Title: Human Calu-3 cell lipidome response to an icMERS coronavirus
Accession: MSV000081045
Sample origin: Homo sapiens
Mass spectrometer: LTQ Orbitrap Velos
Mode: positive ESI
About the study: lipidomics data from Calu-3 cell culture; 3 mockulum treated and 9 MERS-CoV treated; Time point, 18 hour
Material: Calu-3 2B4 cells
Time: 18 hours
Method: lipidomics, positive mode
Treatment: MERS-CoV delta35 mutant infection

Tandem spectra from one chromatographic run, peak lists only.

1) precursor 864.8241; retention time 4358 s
strong (>30%): 847.7715 846.8536 591.5715 577.5576 565.6249 563.5374
medium (5-30%): 605.5776 593.6591 590.6204 579.6059 567.6241 566.6322 564.6149 551.5681

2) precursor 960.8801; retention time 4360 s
strong (>30%): 943.9591 661.7081 660.7256 659.7504 605.6681 604.6849
medium (5-30%): 943.0355 687.7437 686.7538 658.7247 633.7076 632.7053 603.6569 578.6992

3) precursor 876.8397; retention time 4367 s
strong (>30%): 603.5950 577.5697
medium (5-30%): 859.8451 605.6389
weak (<5%): 575.5927

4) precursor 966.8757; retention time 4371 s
strong (>30%): 948.9838 947.9858 926.5096 833.2008 822.6517 659.5974 619.1802 519.2925 510.5940 179.0345 123.1163 109.1006 99.1034 95.0852

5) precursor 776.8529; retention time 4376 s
strong (>30%): 759.9124 759.0560
medium (5-30%): 758.1520 392.3628 370.3803

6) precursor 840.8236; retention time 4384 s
strong (>30%): 546.7111 278.7162 220.7703 207.2663 184.0733 153.9822 147.8097 109.1011 93.0290

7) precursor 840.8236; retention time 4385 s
strong (>30%): 823.9024 822.9968
medium (5-30%): 822.3451 805.7303 796.8723 785.1130 783.0103 781.7810 780.9505 756.9044 655.6873 567.7043 566.5953 552.7208

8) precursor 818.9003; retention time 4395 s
strong (>30%): 801.1415 562.8640
medium (5-30%): 802.2047 590.9185 534.8188 506.8039

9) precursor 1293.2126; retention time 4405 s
strong (>30%): 1275.3921 1233.3527
medium (5-30%): 1276.3691 1274.5387 1258.4227 1257.3994 1248.8306 1231.3911 1219.3489 1205.3579 1179.2292 1177.0387 1041.9791 708.7891

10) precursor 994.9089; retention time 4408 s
strong (>30%): 977.0416 624.9716 400.9973 316.9026
medium (5-30%): 818.9987 642.9672 541.3416 447.9532 447.1282 392.0672 377.7009 353.8343 250.7346 146.9367

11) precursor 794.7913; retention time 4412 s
strong (>30%): 507.6069 479.5677 451.5233 423.5103 381.4449 353.4153
medium (5-30%): 493.5861 465.5612 437.5173 409.4772 395.4552 367.4235 339.3861 325.3775

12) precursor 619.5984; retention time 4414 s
strong (>30%): 391.4293 363.3829 345.3716
medium (5-30%): 601.6192 373.4167 337.3193 335.3165 319.3918 281.3068 233.1870 219.2490 205.2217 191.1269 165.0699

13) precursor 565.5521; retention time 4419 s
strong (>30%): 548.4175 547.4832 309.2759 297.2187 281.1989
medium (5-30%): 546.5016 505.4298 291.2794 253.2236 197.1704 183.0608 169.1460 155.0668 141.1089

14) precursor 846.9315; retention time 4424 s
strong (>30%): 846.9354
medium (5-30%): 590.6599
weak (<5%): 830.9327 829.9301 828.9277 594.6544 592.6660 591.6630 576.6441 562.6283 535.6007 534.5971

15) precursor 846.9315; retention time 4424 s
strong (>30%): 829.0790 590.8160
medium (5-30%): 534.7325

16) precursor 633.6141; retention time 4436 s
strong (>30%): 615.5829 377.3659 359.3628
medium (5-30%): 616.5530 597.5248 575.5258 573.3613 559.5384 391.4594 373.4417 321.2988 295.2217 265.2057 239.2220

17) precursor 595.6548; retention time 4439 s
strong (>30%): 357.4099

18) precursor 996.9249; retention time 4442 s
strong (>30%): 745.5091 109.1006
medium (5-30%): 979.0584 878.2075 731.0027 612.2062 551.5762 505.5651 493.2332 427.4304 347.1505 292.1929 252.0632 131.8371

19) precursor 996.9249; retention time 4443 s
strong (>30%): 980.1243 979.1600 649.6843
medium (5-30%): 962.2673 961.2256 939.1584 937.0590 923.1030 911.9764 908.9755 745.6976 723.8678 675.8848 611.7617

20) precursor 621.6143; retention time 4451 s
strong (>30%): 604.5821 603.7220 365.4120 347.4270 337.3373 297.2684 281.2614 239.2688 225.1819 211.1653 197.1115 183.1936 169.1370 155.1365

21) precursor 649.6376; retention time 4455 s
strong (>30%): 632.6447 631.5761 593.3928 589.5193 393.4390 392.4603 375.4133 374.4418
medium (5-30%): 591.4564 365.3998 337.4012 297.2763 239.2939 211.2218

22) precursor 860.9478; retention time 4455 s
strong (>30%): 860.9522 184.0729
medium (5-30%): 842.9407 604.6772 576.6422 548.6119 186.0770 185.0767
weak (<5%): 594.6540 534.5951 124.9996

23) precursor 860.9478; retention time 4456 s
strong (>30%): 843.9868 843.2024
weak (<5%): 842.0118 589.7534 184.0570

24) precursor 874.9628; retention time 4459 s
strong (>30%): 874.9670
medium (5-30%): 562.6279
weak (<5%): 858.9648 857.9611 856.9575 646.7225 619.6943 618.6909 591.6628 590.6593 563.6316

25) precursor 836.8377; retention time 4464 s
strong (>30%): 184.0730
medium (5-30%): 635.0834 577.5222 565.5210 563.5054 559.3725 555.1015 549.4922 546.5383 537.4858 407.2170 246.2182 109.1006 97.1264

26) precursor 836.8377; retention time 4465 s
strong (>30%): 535.6380 507.5742 479.5592 451.5474 367.3812
medium (5-30%): 818.7364 565.7034 563.6344 521.6793 493.5747 423.4788 395.4093 353.4181 339.3999

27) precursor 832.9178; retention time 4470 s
strong (>30%): 815.9759 814.9045 184.0219
medium (5-30%): 823.9931 797.8752 773.7189 772.8019 772.0432 594.6779 575.6819 561.6166 356.3876 355.1623 300.3385

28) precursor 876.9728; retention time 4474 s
strong (>30%): 603.6012 577.5684
medium (5-30%): 859.9858 859.0319 858.0826 605.6106 575.6245

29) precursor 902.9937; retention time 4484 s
strong (>30%): 886.0174 885.1696 603.5975
medium (5-30%): 884.2345 666.8447 646.8335 605.6668 590.7426
weak (<5%): 868.0132 843.5846 665.8470 647.8290 577.7049

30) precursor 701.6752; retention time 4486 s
strong (>30%): 683.7225 419.4698 401.4769 391.4276 373.4172
medium (5-30%): 685.4829 684.6133 665.6943 643.5673 642.4564 641.5474 365.3354 289.3526 275.3035

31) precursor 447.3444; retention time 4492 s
strong (>30%): 307.2003 289.0975 141.0556
medium (5-30%): 429.4525 148.9540 99.0549 85.0630

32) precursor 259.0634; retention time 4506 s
strong (>30%): 241.2279 217.1653
medium (5-30%): 242.2341 240.2673 203.1208 201.1837 199.1357 198.1985 197.1045 189.2144 178.1470 177.1780 156.9613 143.1077

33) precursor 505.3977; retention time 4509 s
strong (>30%): 487.4238
medium (5-30%): 496.9640 488.4425 469.4212 447.4513 446.6662 445.4635 443.4990 429.3647
weak (<5%): 477.6519 448.4705 431.4880 417.3272 405.3674

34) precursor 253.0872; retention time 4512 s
strong (>30%): 235.1512 210.9861 195.0126 192.9880
medium (5-30%): 236.2013 225.2111 217.2152 196.1436 178.1747 175.1009 168.9409 151.0583 138.0429
weak (<5%): 207.2347

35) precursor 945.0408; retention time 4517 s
strong (>30%): 928.1169 927.2866
medium (5-30%): 926.3993 909.9678 887.1215 885.9162 885.0241 783.6819 782.8088 211.1398
weak (<5%): 884.3525 825.9297 225.2372

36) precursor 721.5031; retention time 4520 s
strong (>30%): 184.0731
medium (5-30%): 394.4457 356.3890 352.3926 340.3919 338.3763 310.3463 282.3149 272.2945 185.0767
weak (<5%): 605.0748 311.3539 266.2426

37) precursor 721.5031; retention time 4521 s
strong (>30%): 703.6948 702.7520 661.7079
medium (5-30%): 704.5671 685.7756 663.6690 662.6393 660.8517 533.2008 356.4410 338.4211 300.3551 273.2208 184.0049

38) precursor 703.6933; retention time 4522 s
strong (>30%): 686.6625 685.7025 183.9959
medium (5-30%): 695.1418 667.8120 645.5857 644.5882 643.7255 629.5538 573.5856 391.4274 365.3203 364.3056 340.3774

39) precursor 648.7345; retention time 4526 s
strong (>30%): 648.7375
weak (<5%): 648.5212 648.4800

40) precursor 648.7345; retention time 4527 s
strong (>30%): 648.9311

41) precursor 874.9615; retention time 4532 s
strong (>30%): 857.9625 856.8696 575.5541
medium (5-30%): 839.8864 839.2614 816.8566 815.7537 814.8124 689.7952 603.6317 601.6155 577.6823 356.4338
weak (<5%): 843.2562

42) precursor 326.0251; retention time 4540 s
strong (>30%): 266.9890 266.0054 224.9786
medium (5-30%): 223.9777 222.9937

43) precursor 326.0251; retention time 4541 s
strong (>30%): 308.2400 307.2770 267.1228 266.0536
medium (5-30%): 309.2490 291.3587 290.3422 284.3116 283.2510 269.2448 268.1750 265.2623 181.0477 123.0679

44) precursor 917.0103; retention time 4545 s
strong (>30%): 917.0092 900.0479 898.9290
medium (5-30%): 900.8590 882.0118 881.0795 859.1571 857.6268 856.7338 832.5482
weak (<5%): 854.8267 831.7168 633.2840 617.6578

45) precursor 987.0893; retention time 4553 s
strong (>30%): 970.0841 969.0955
medium (5-30%): 955.1168 952.1282 943.4700 929.0093 927.0350 913.1618 902.1744 827.5054 822.1389 782.7720 687.7815 603.6655

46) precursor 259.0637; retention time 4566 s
strong (>30%): 242.1885 241.2487 217.0546 199.1383
medium (5-30%): 231.1623 224.1219 215.1952 213.1926 203.1108 201.1038 185.0825 183.0851 177.0645 156.9532

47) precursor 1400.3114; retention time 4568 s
strong (>30%): 1383.3890
medium (5-30%): 1393.3275 1382.3478 1381.3784 1372.6307 1358.6649 1357.6473 1341.3613 1315.4175 1148.1644 1091.1155 824.5868 650.8066 531.4967

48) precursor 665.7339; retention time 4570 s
strong (>30%): 665.7353
medium (5-30%): 647.7256 646.7222 577.6465 353.3969 352.3934 339.3813 338.3779 283.3186 282.3154
weak (<5%): 595.6581 576.6432 356.3884

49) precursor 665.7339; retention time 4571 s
strong (>30%): 647.7946 646.9071 609.4829 577.7441
medium (5-30%): 648.7538 608.3589 576.8876 553.3961 511.6614 352.4239 339.4195 338.4099 283.2921 282.2907

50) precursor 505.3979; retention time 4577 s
strong (>30%): 487.4796 445.4183
medium (5-30%): 496.9309 488.4040 470.4839 463.5003 462.7754 459.5021 447.3422 444.5004 431.4106 429.3723 420.2831 417.3336

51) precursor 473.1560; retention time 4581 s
strong (>30%): 417.2183 361.1567 195.0359
medium (5-30%): 305.0932 237.0829 116.9677 103.0752
weak (<5%): 253.1417 209.0771

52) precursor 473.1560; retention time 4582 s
strong (>30%): 455.3918 417.2490 237.0261
medium (5-30%): 454.4615 415.2034 413.3319 399.2839 195.0221
weak (<5%): 414.2674

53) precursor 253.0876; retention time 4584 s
strong (>30%): 235.1518 210.9498 192.9833
medium (5-30%): 236.2440 217.1398 207.2071 196.1855 195.0394 179.1810 178.1753 168.9250 138.1351 59.0003
weak (<5%): 137.1130

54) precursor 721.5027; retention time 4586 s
strong (>30%): 357.3918 356.3881 184.0731
medium (5-30%): 185.0773

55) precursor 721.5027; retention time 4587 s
strong (>30%): 357.3905 356.3951
medium (5-30%): 703.4413 661.5999
weak (<5%): 704.6320 184.0255

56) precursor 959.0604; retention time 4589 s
strong (>30%): 942.1265 941.0555 901.1464
medium (5-30%): 923.1780 899.7858 898.8277 871.0075 812.5394 659.8378 647.9904 646.8777 603.5912 577.6483 576.6476

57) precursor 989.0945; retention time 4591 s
strong (>30%): 971.9089 971.0206 689.7913
medium (5-30%): 972.8357 954.0110 931.8396 929.8537 928.9742 904.0369 835.8059 830.8282 715.8255 606.7788 603.6566

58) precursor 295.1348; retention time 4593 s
strong (>30%): 277.1725
medium (5-30%): 278.1992 276.2877 267.2336 259.2212 253.1325 251.1273 249.1974 237.0594 235.1415 221.1581 207.0797 179.0529 123.0915

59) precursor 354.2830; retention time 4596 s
strong (>30%): 337.2885 175.0457 102.9975
medium (5-30%): 336.2835 318.3167
weak (<5%): 294.3400

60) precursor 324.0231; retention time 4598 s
strong (>30%): 264.9868 264.0030 222.9764
